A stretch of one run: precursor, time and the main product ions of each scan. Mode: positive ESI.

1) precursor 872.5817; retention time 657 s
- strong [over 30%]: 872.5787
- medium [5 to 30%]: 649.4217
- weak [up to 5%]: 311.2956, 200.1228, 417.2497, 870.1010, 823.5493, 533.3359, 707.4631, 591.3819, 359.2042, 475.2898, 184.0740, 227.2047, 765.5182, 792.0125, 255.2356, 87.0448, 791.5170, 708.4592, 856.4481, 870.5852

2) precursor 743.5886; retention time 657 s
- strong [over 30%]: 184.0735
- medium [5 to 30%]: 743.5857, 603.5367, 185.0769, 604.5435
- weak [up to 5%]: 599.5063

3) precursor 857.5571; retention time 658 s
- strong [over 30%]: 857.5544
- medium [5 to 30%]: 311.2960, 283.9985, 227.2038
- weak [up to 5%]: 855.6561, 184.0720, 312.2973, 502.3365, 255.2362, 283.2591, 575.4996, 322.0163, 267.9991, 305.9794, 478.3346, 855.5960, 823.5251, 853.6580, 576.5048

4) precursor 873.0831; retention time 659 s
- strong [over 30%]: 873.0835
- medium [5 to 30%]: 184.0741, 284.0000, 791.5117, 792.0212, 575.5039, 870.5799, 87.0434, 707.4521, 792.5093, 227.2011, 871.0728, 533.3322
- weak [up to 5%]: 649.4241, 417.2566, 475.2961, 849.5812, 281.9877, 359.2060, 758.5635, 478.3290, 592.3749

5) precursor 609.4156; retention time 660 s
- strong [over 30%]: 609.4182
- medium [5 to 30%]: 282.3146, 409.2621, 264.2692

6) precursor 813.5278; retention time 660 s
- strong [over 30%]: 184.0743, 813.5301
- medium [5 to 30%]: 810.5991, 185.0755, 811.6063, 311.3012

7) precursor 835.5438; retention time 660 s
- strong [over 30%]: 835.5442
- medium [5 to 30%]: 780.5540, 575.5026, 502.3294, 184.0750, 227.2023, 781.5542, 721.4825, 576.5084, 283.2635, 311.2975, 478.3350, 832.6033
- weak [up to 5%]: 86.0984, 146.9832

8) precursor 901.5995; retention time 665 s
- strong [over 30%]: 901.6029
- medium [5 to 30%]: 899.1247
- weak [up to 5%]: 591.3775, 475.2870, 87.0451, 649.4152, 305.9851, 707.4588, 592.3796, 814.0353, 533.3286, 184.0762, 899.6332, 823.5460, 824.5548, 780.5718, 765.5079

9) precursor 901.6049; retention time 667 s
- strong [over 30%]: 901.6008
- medium [5 to 30%]: 475.2912, 533.3278
- weak [up to 5%]: 765.5051, 649.4184, 899.1151, 305.9832, 417.2454, 707.4730, 899.6346, 227.2028, 591.3809, 200.1211, 897.5778, 881.5886, 650.4168, 766.5027, 87.0455, 823.5518, 203.1298, 898.6801, 319.2099

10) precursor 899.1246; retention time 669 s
- strong [over 30%]: 896.5779, 897.0793, 897.5846, 533.3394, 417.2530, 707.4628, 200.1246
- medium [5 to 30%]: 87.0456, 649.4077, 765.4954, 591.3801, 781.5577, 896.4556, 899.1146, 287.1926, 736.5353, 815.0381

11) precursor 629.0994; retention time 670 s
- strong [over 30%]: 629.0972
- weak [up to 5%]: 313.2048, 389.2545, 625.9370

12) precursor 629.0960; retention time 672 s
- strong [over 30%]: 629.0961
- weak [up to 5%]: 438.2870, 563.3872, 389.2469, 585.5302, 627.3436, 447.2936, 371.2324, 505.3325

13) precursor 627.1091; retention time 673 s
- strong [over 30%]: 624.0353
- medium [5 to 30%]: 389.2558, 447.2969, 351.2291, 496.3314, 542.0158, 625.0505, 409.7699, 438.2905, 625.3069, 623.0314, 624.3904, 563.3827

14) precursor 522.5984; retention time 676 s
- strong [over 30%]: 522.6001
- medium [5 to 30%]: 184.0738
- weak [up to 5%]: 520.5786, 190.9034

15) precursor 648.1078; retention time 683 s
- strong [over 30%]: 648.1108
- medium [5 to 30%]: 264.2692, 337.1040, 409.2803

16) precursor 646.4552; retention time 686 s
- strong [over 30%]: 264.2722, 337.1096, 447.2921, 313.2080, 115.9641, 621.4187, 389.2584, 380.2491, 563.3755

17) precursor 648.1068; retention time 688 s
- strong [over 30%]: 648.1078
- medium [5 to 30%]: 264.2713, 337.1086
- weak [up to 5%]: 282.2820, 632.4271, 447.2950, 409.2604, 252.2682, 467.8105, 313.2044, 467.3085, 621.4221, 265.2742, 380.2448, 475.2897

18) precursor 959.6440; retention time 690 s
- strong [over 30%]: 959.6436
- medium [5 to 30%]: 309.2836, 649.4178, 591.3752, 707.4492, 87.0448, 157.1225, 475.2918, 533.3273
- weak [up to 5%]: 957.1553, 765.5048, 788.5424, 780.5656, 957.6765, 99.0819, 679.4576, 823.5373, 164.0110, 872.0721, 824.5637, 796.5270, 258.1668

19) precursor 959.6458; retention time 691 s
- strong [over 30%]: 959.6443
- medium [5 to 30%]: 309.2846, 957.6708, 649.4199, 788.5325, 881.5787, 707.4684
- weak [up to 5%]: 87.0462, 823.5374, 99.0809, 359.2093, 875.5726, 765.5021, 957.1680, 780.5500, 876.0817, 475.2916, 591.3649, 766.5023, 417.2606, 824.5527, 227.1981

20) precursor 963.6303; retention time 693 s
- strong [over 30%]: 960.1458, 963.6303, 960.6561, 959.6474, 961.1570
- medium [5 to 30%]: 309.2806, 961.6584, 310.2872, 876.0693, 875.5702, 796.5205
- weak [up to 5%]: 797.5271, 876.5869, 960.0322

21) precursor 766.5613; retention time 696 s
- strong [over 30%]: 184.0744
- medium [5 to 30%]: 164.0094, 625.5228, 603.5413, 723.4991, 627.5386, 120.9663, 724.5056
- weak [up to 5%]: 185.0786, 628.5454, 626.5259

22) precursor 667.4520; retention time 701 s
- strong [over 30%]: 667.4506
- medium [5 to 30%]: 651.7712
- weak [up to 5%]: 533.3277, 311.3023, 651.4327, 510.3312, 452.2882, 423.2661, 496.3355, 591.3666, 389.2511

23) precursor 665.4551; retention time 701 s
- strong [over 30%]: 651.4342, 651.7814, 409.2610, 136.0622, 394.2462, 533.3306, 591.3645, 510.8351, 365.2131, 447.2836, 115.9649, 389.2518, 650.4285

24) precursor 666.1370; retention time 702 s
- strong [over 30%]: 651.7741, 621.4257, 87.0465, 475.2995, 649.4237, 467.3154, 510.3250, 423.2703, 663.4526, 651.4435, 311.2942, 447.2978, 525.3595, 554.8810, 452.7953, 496.8342, 591.3723

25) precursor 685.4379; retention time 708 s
- strong [over 30%]: 685.4379
- weak [up to 5%]: 683.4346

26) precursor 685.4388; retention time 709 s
- strong [over 30%]: 685.4385
- weak [up to 5%]: 552.3257

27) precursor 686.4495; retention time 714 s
- strong [over 30%]: 686.4528
- medium [5 to 30%]: 533.3362
- weak [up to 5%]: 649.4077, 670.7844, 481.3094, 671.1204, 510.3279, 452.2829, 683.4455, 423.2679, 135.0028, 568.3771, 568.8697, 475.2828

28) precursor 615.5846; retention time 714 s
- strong [over 30%]: 615.5822
- weak [up to 5%]: 615.4577

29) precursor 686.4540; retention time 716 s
- strong [over 30%]: 686.4523
- medium [5 to 30%]: 670.7860
- weak [up to 5%]: 423.2730, 394.2466, 671.4515, 671.7872, 452.2864, 533.3295, 481.3076, 671.1232, 683.4496, 417.2497, 475.2868, 510.3283, 649.4120, 568.3720, 591.3596

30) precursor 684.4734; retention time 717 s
- strong [over 30%]: 452.2896, 417.2420, 670.7845, 671.1216, 568.3677, 423.2599, 475.2851, 481.2923, 649.4165, 510.3310, 438.2889, 539.3420, 510.8261, 651.4302, 533.3193

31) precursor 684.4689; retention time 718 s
- strong [over 30%]: 671.1213, 452.2865, 533.3352, 438.2860, 380.2502, 475.2908, 481.3141, 510.8286, 671.4716, 649.4193, 681.4099, 591.3762, 510.3322

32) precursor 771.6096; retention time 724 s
- strong [over 30%]: 771.6137
- medium [5 to 30%]: 184.0748, 731.4903, 164.0094, 515.3771, 195.1035, 627.5346, 633.5255, 768.5519, 489.3559, 732.5073
- weak [up to 5%]: 120.9672, 605.5413, 185.0788, 577.5191, 725.4992, 463.2226, 307.3073, 611.5378, 604.5358, 599.4904, 628.5267

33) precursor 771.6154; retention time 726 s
- strong [over 30%]: 771.6160
- medium [5 to 30%]: 184.0727, 731.4984, 164.0100, 515.3735, 195.0991, 120.9673, 633.5277, 611.5450, 605.5433, 627.5381, 489.3518, 768.5389, 732.5128, 725.5131, 493.3933
- weak [up to 5%]: 307.2964, 516.3799, 577.5195, 599.5049, 628.5166, 109.1036

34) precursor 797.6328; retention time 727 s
- strong [over 30%]: 797.6318
- medium [5 to 30%]: 515.3770
- weak [up to 5%]: 195.0988, 516.3742, 493.3941, 603.5402, 184.0770, 146.9815, 625.5156, 795.5056, 604.5479, 167.9774, 737.4557

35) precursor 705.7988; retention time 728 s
- strong [over 30%]: 705.8005
- medium [5 to 30%]: 475.2842, 703.4273, 423.2619, 533.3412, 691.1439
- weak [up to 5%]: 510.8340, 690.4666

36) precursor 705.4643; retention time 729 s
- strong [over 30%]: 705.4675
- medium [5 to 30%]: 690.1306, 703.4290, 481.8114, 365.1348, 452.7925, 539.8563
- weak [up to 5%]: 417.2469, 423.2672, 686.8041

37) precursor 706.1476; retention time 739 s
- strong [over 30%]: 706.1474
- medium [5 to 30%]: 447.2944

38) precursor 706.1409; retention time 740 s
- strong [over 30%]: 706.1486
- medium [5 to 30%]: 409.2723, 438.7953, 690.1205
- weak [up to 5%]: 554.3679

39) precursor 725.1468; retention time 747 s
- strong [over 30%]: 725.1497
- medium [5 to 30%]: 685.4338, 710.1384, 423.2609, 481.3095
- weak [up to 5%]: 709.8032, 706.1500, 475.2809, 510.3327

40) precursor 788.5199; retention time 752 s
- strong [over 30%]: 184.0730, 788.5195
- medium [5 to 30%]: 729.4788, 785.6248, 146.9811, 185.0788, 786.6002, 785.5089, 439.2227
- weak [up to 5%]: 504.2654, 786.5178, 786.0121, 167.9835, 730.4686

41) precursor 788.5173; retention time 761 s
- strong [over 30%]: 184.0734, 788.5184
- medium [5 to 30%]: 785.5850, 729.4847, 785.5096, 146.9805, 185.0788, 504.2519, 730.4881, 786.0228, 439.2264, 784.5930, 329.2446
- weak [up to 5%]: 185.9924, 784.5504, 605.4786, 443.2529

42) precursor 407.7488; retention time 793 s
- strong [over 30%]: 184.0744, 163.0159, 189.0049, 335.1701, 86.0973, 199.0275, 124.9993, 199.0023
- medium [5 to 30%]: 184.9866, 174.9892, 166.0638, 334.1682, 239.0532, 337.1715, 185.0119, 169.0161, 181.0287, 142.9985, 333.1477, 170.9975, 167.0152, 137.0022

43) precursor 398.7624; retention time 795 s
- strong [over 30%]: 337.2050, 319.1961
- medium [5 to 30%]: 115.9625, 338.2061, 163.0175, 133.9751, 331.2158, 184.0730, 125.0006, 313.2032, 355.2201, 339.2165, 86.0983
- weak [up to 5%]: 116.9692, 295.1922, 117.9601, 343.1946, 151.9780

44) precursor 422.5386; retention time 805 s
- strong [over 30%]: 131.0013, 149.0132
- medium [5 to 30%]: 167.0211, 100.9909, 289.9409, 331.9516, 164.9856

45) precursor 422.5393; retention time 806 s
- strong [over 30%]: 131.0009, 149.0126
- medium [5 to 30%]: 413.9796, 331.9632, 247.9019

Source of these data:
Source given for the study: food metagenome
Instrument: maXis
Preparation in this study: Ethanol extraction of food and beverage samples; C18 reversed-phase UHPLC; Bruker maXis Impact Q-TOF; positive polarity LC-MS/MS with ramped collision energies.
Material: food and beverage
Method: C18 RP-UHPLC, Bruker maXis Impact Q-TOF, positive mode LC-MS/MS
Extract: ethanol
Title: Global Foodomics dataset 3500
